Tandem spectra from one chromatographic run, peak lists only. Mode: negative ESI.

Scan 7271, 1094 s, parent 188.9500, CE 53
m/z:162.5965 intensity:97
m/z:117.9398 intensity:97
m/z:85.8344 intensity:89
m/z:57.8320 intensity:100

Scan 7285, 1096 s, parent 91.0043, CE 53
m/z:84.5799 intensity:83
m/z:64.4810 intensity:100
m/z:56.4705 intensity:76
m/z:53.2014 intensity:67

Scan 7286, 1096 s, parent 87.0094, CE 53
m/z:87.0096 intensity:100
m/z:79.4373 intensity:24
m/z:73.0860 intensity:21
m/z:70.2402 intensity:26
m/z:57.3155 intensity:22
m/z:56.4706 intensity:20

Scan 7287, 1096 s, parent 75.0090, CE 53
m/z:75.0090 intensity:100
m/z:68.5233 intensity:9
m/z:66.9226 intensity:8
m/z:53.2763 intensity:8

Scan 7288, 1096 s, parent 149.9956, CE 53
m/z:106.9371 intensity:94
m/z:103.1504 intensity:87
m/z:97.2333 intensity:98
m/z:77.3080 intensity:100

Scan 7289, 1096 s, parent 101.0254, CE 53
m/z:101.0259 intensity:100
m/z:91.9754 intensity:88
m/z:91.2268 intensity:76
m/z:83.6508 intensity:94
m/z:71.9401 intensity:70
m/z:67.6477 intensity:65
m/z:62.2941 intensity:64
m/z:61.3104 intensity:67
m/z:54.2836 intensity:58
m/z:52.4669 intensity:63

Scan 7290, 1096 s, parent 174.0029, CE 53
m/z:151.1037 intensity:4
m/z:145.5551 intensity:4
m/z:109.1392 intensity:4
m/z:103.7662 intensity:5
m/z:61.9883 intensity:100
m/z:59.3641 intensity:4
m/z:50.7292 intensity:4

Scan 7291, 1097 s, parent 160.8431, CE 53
m/z:160.8438 intensity:80
m/z:149.5025 intensity:42
m/z:138.5720 intensity:44
m/z:111.5099 intensity:47
m/z:101.8491 intensity:52
m/z:73.0296 intensity:100
m/z:66.4276 intensity:40
m/z:52.1543 intensity:35

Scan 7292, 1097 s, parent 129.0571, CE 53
m/z:115.8924 intensity:52
m/z:106.8627 intensity:65
m/z:85.0664 intensity:100
m/z:85.0300 intensity:46

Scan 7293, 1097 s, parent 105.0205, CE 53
m/z:81.0843 intensity:81
m/z:79.7259 intensity:100
m/z:78.1152 intensity:71
m/z:77.9930 intensity:77
m/z:70.2456 intensity:88

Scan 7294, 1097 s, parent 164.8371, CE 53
m/z:108.4439 intensity:100
m/z:101.4963 intensity:90
m/z:100.5410 intensity:85
m/z:99.3458 intensity:88
m/z:63.1182 intensity:72
m/z:61.6279 intensity:72
m/z:59.3210 intensity:85

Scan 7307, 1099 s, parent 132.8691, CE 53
m/z:132.8693 intensity:100
m/z:123.2408 intensity:10
m/z:120.4178 intensity:11
m/z:98.1980 intensity:10
m/z:81.7035 intensity:10
m/z:79.5398 intensity:10
m/z:51.2460 intensity:8

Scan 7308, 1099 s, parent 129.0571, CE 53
m/z:129.0574 intensity:65
m/z:84.9440 intensity:100

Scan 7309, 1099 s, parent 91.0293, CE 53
m/z:91.0296 intensity:100
m/z:71.6889 intensity:23
m/z:59.0246 intensity:31
m/z:54.8287 intensity:21
m/z:53.0551 intensity:25
m/z:52.3498 intensity:24

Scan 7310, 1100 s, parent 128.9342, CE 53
m/z:117.1407 intensity:47
m/z:116.9416 intensity:45
m/z:108.1064 intensity:45
m/z:91.9741 intensity:53
m/z:84.9435 intensity:100
m/z:53.0681 intensity:29

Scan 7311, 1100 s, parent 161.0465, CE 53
m/z:134.9220 intensity:35
m/z:73.0297 intensity:100
m/z:59.0135 intensity:31
m/z:55.9672 intensity:27
m/z:54.0026 intensity:29

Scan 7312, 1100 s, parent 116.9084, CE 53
m/z:99.9268 intensity:100
m/z:89.7120 intensity:27
m/z:86.5991 intensity:25
m/z:73.3310 intensity:26
m/z:63.8483 intensity:23
m/z:55.5514 intensity:22
m/z:53.1513 intensity:24
m/z:51.1606 intensity:24

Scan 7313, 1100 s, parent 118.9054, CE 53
m/z:111.3382 intensity:100
m/z:86.7270 intensity:95

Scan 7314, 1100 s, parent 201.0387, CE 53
m/z:139.8997 intensity:14
m/z:111.7193 intensity:15
m/z:108.3732 intensity:14
m/z:99.5367 intensity:14
m/z:89.0250 intensity:100
m/z:79.4984 intensity:14
m/z:58.7662 intensity:11
m/z:56.3770 intensity:11

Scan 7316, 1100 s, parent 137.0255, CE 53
m/z:134.2429 intensity:14
m/z:93.0354 intensity:100
m/z:69.6170 intensity:11
m/z:52.1982 intensity:10

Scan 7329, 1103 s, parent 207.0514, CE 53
m/z:148.6875 intensity:92
m/z:130.7531 intensity:90
m/z:115.4507 intensity:87
m/z:99.4491 intensity:100
m/z:82.9776 intensity:81
m/z:81.0415 intensity:78
m/z:66.8117 intensity:71
m/z:50.4112 intensity:87

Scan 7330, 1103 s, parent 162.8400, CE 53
m/z:162.8402 intensity:100
m/z:81.9226 intensity:28
m/z:72.8793 intensity:25

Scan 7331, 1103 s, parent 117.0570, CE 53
m/z:117.0572 intensity:56
m/z:99.9270 intensity:100
m/z:73.0297 intensity:78
m/z:71.0505 intensity:61

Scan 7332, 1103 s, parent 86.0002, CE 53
m/z:86.0001 intensity:100
m/z:79.8210 intensity:32
m/z:76.2959 intensity:33
m/z:67.3636 intensity:33
m/z:60.4854 intensity:33
m/z:58.6062 intensity:31

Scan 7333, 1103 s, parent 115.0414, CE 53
m/z:85.6404 intensity:100
m/z:79.6765 intensity:73
m/z:70.5300 intensity:85
m/z:58.7040 intensity:73

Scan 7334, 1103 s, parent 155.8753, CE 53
m/z:155.8750 intensity:25
m/z:74.2787 intensity:13
m/z:67.8748 intensity:12
m/z:65.4040 intensity:16
m/z:65.2261 intensity:12
m/z:61.9250 intensity:13
m/z:60.1851 intensity:14
m/z:57.9755 intensity:100
m/z:54.5801 intensity:13
m/z:51.4130 intensity:13
m/z:50.5231 intensity:11
m/z:50.1025 intensity:14

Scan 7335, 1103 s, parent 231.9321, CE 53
m/z:179.0385 intensity:100
m/z:91.0021 intensity:84
m/z:85.0036 intensity:94
m/z:75.8905 intensity:99
m/z:53.9290 intensity:85

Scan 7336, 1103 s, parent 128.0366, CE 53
m/z:128.0365 intensity:100
m/z:120.8307 intensity:43
m/z:120.8218 intensity:44
m/z:120.8124 intensity:52
m/z:91.9749 intensity:45
m/z:68.9127 intensity:38
m/z:64.6884 intensity:35
m/z:60.8701 intensity:40
m/z:52.7705 intensity:34

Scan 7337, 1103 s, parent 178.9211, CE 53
m/z:170.6322 intensity:80
m/z:164.2735 intensity:100
m/z:145.2007 intensity:94
m/z:110.7258 intensity:91
m/z:84.4448 intensity:80
m/z:68.5976 intensity:83
m/z:53.6440 intensity:66

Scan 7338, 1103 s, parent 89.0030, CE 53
m/z:87.0095 intensity:58
m/z:71.0139 intensity:100

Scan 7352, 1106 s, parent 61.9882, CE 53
m/z:61.9882 intensity:100

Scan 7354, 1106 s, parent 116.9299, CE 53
m/z:116.9297 intensity:100
m/z:99.9268 intensity:65
m/z:73.0295 intensity:60
m/z:71.0506 intensity:40
m/z:63.9876 intensity:29
m/z:58.9386 intensity:30
m/z:55.9241 intensity:28

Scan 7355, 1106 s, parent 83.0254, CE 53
m/z:83.0255 intensity:100
m/z:58.8374 intensity:38
m/z:58.0505 intensity:35

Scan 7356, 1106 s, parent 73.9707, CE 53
m/z:61.1225 intensity:100
m/z:51.5025 intensity:95

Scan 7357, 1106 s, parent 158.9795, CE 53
m/z:141.1346 intensity:95
m/z:57.1391 intensity:100
m/z:56.4265 intensity:81

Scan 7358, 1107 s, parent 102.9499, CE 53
m/z:73.0297 intensity:87
m/z:59.0138 intensity:96
m/z:58.9597 intensity:41
m/z:57.0345 intensity:100

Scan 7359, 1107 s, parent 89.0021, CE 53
m/z:87.0095 intensity:69
m/z:72.9935 intensity:20
m/z:71.0140 intensity:100

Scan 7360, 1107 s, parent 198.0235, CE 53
m/z:163.7296 intensity:96
m/z:149.6272 intensity:97
m/z:138.4856 intensity:89
m/z:129.0661 intensity:83
m/z:101.6255 intensity:95
m/z:96.0452 intensity:100
m/z:81.5931 intensity:82
m/z:60.1283 intensity:84
m/z:56.1628 intensity:85
m/z:51.5949 intensity:85

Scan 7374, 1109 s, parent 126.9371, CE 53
m/z:120.0235 intensity:86
m/z:82.9467 intensity:100
m/z:62.9936 intensity:87
m/z:60.9445 intensity:86

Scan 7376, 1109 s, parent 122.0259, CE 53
m/z:122.0260 intensity:100
m/z:115.0859 intensity:46
m/z:94.0305 intensity:77
m/z:87.0195 intensity:45
m/z:83.9622 intensity:48
m/z:79.9219 intensity:47
m/z:61.9884 intensity:47
m/z:54.8961 intensity:49

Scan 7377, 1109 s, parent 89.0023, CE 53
m/z:87.0095 intensity:68
m/z:71.0139 intensity:100

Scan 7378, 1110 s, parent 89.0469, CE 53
m/z:87.0095 intensity:60
m/z:71.0140 intensity:100

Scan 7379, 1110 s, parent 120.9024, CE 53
m/z:116.3405 intensity:96
m/z:88.3549 intensity:88
m/z:87.5984 intensity:100
m/z:79.4642 intensity:83
m/z:77.3606 intensity:83
m/z:63.6205 intensity:91
m/z:51.9359 intensity:94
m/z:51.0412 intensity:76
m/z:50.7586 intensity:69

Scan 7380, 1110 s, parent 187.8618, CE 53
m/z:129.9899 intensity:81
m/z:106.9317 intensity:85
m/z:91.9769 intensity:100
m/z:65.0366 intensity:81

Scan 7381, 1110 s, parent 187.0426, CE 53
m/z:187.0426 intensity:55
m/z:163.9468 intensity:26
m/z:156.9774 intensity:25
m/z:115.0223 intensity:100

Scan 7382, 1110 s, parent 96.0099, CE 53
m/z:77.2438 intensity:32
m/z:68.0141 intensity:100
m/z:66.1282 intensity:29
m/z:55.2390 intensity:30

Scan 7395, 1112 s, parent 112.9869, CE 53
m/z:96.5430 intensity:21
m/z:96.5190 intensity:16
m/z:85.0302 intensity:28
m/z:81.8439 intensity:20
m/z:69.9178 intensity:21
m/z:68.9957 intensity:100
m/z:63.8070 intensity:21
m/z:61.5770 intensity:15
m/z:58.7341 intensity:17

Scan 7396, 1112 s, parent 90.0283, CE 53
m/z:90.0285 intensity:100
m/z:65.9731 intensity:5
m/z:64.0560 intensity:3
m/z:57.9386 intensity:3

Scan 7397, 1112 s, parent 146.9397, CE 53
m/z:137.9738 intensity:3
m/z:131.1419 intensity:2
m/z:89.0250 intensity:5
m/z:87.9261 intensity:3
m/z:78.9404 intensity:2
m/z:62.0179 intensity:3
m/z:61.9883 intensity:100

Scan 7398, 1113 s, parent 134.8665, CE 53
m/z:134.8668 intensity:100
m/z:120.3437 intensity:11
m/z:117.8194 intensity:12
m/z:99.6662 intensity:12
m/z:78.8106 intensity:9
m/z:72.6897 intensity:11
m/z:57.2124 intensity:10
m/z:50.5181 intensity:9

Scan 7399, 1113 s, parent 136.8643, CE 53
m/z:136.8641 intensity:55
m/z:125.0165 intensity:18
m/z:115.9798 intensity:24
m/z:93.0355 intensity:100
m/z:59.9198 intensity:15

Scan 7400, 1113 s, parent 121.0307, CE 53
m/z:121.0311 intensity:100
m/z:107.6308 intensity:24
m/z:66.2001 intensity:19
m/z:64.0252 intensity:18
m/z:63.2412 intensity:20
m/z:56.4394 intensity:20
m/z:54.0885 intensity:17

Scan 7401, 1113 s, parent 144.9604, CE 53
m/z:106.8048 intensity:80
m/z:91.9756 intensity:100
m/z:70.3678 intensity:75
m/z:58.2948 intensity:76
m/z:53.2386 intensity:61

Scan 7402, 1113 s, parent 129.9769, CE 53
m/z:74.8265 intensity:52
m/z:61.9882 intensity:100
m/z:56.1567 intensity:44
m/z:55.4276 intensity:43
m/z:55.2741 intensity:45
m/z:51.0027 intensity:40

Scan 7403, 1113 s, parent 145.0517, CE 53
m/z:78.7213 intensity:100

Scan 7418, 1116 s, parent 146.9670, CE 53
m/z:89.0250 intensity:5
m/z:67.9702 intensity:3
m/z:61.9883 intensity:100
m/z:53.5912 intensity:3
m/z:50.3117 intensity:3

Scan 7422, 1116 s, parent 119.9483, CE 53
m/z:113.0373 intensity:19
m/z:99.0511 intensity:20
m/z:68.9372 intensity:15
m/z:61.9882 intensity:100
m/z:50.0526 intensity:17

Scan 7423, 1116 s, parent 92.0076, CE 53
m/z:85.9222 intensity:91
m/z:84.5681 intensity:100
m/z:78.2804 intensity:85
m/z:69.4164 intensity:94
m/z:66.6042 intensity:84
m/z:51.8948 intensity:82

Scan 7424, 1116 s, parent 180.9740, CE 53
m/z:169.2568 intensity:100
m/z:140.0186 intensity:100
m/z:91.6781 intensity:83
m/z:80.6882 intensity:85
m/z:80.3176 intensity:84
m/z:79.2118 intensity:89
m/z:68.0405 intensity:80

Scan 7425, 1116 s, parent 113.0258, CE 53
m/z:91.5906 intensity:17
m/z:82.9696 intensity:17
m/z:75.6239 intensity:16
m/z:68.9957 intensity:100
m/z:67.1678 intensity:18
m/z:65.7816 intensity:16
m/z:59.7257 intensity:17
m/z:55.3521 intensity:14

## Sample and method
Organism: Rattus norvegicus
Acquired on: Thermo Q Exactive Orbitrap
Treatment: vehicle (saline)
Material: serum
Health: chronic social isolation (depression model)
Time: 3 weeks treatment
Run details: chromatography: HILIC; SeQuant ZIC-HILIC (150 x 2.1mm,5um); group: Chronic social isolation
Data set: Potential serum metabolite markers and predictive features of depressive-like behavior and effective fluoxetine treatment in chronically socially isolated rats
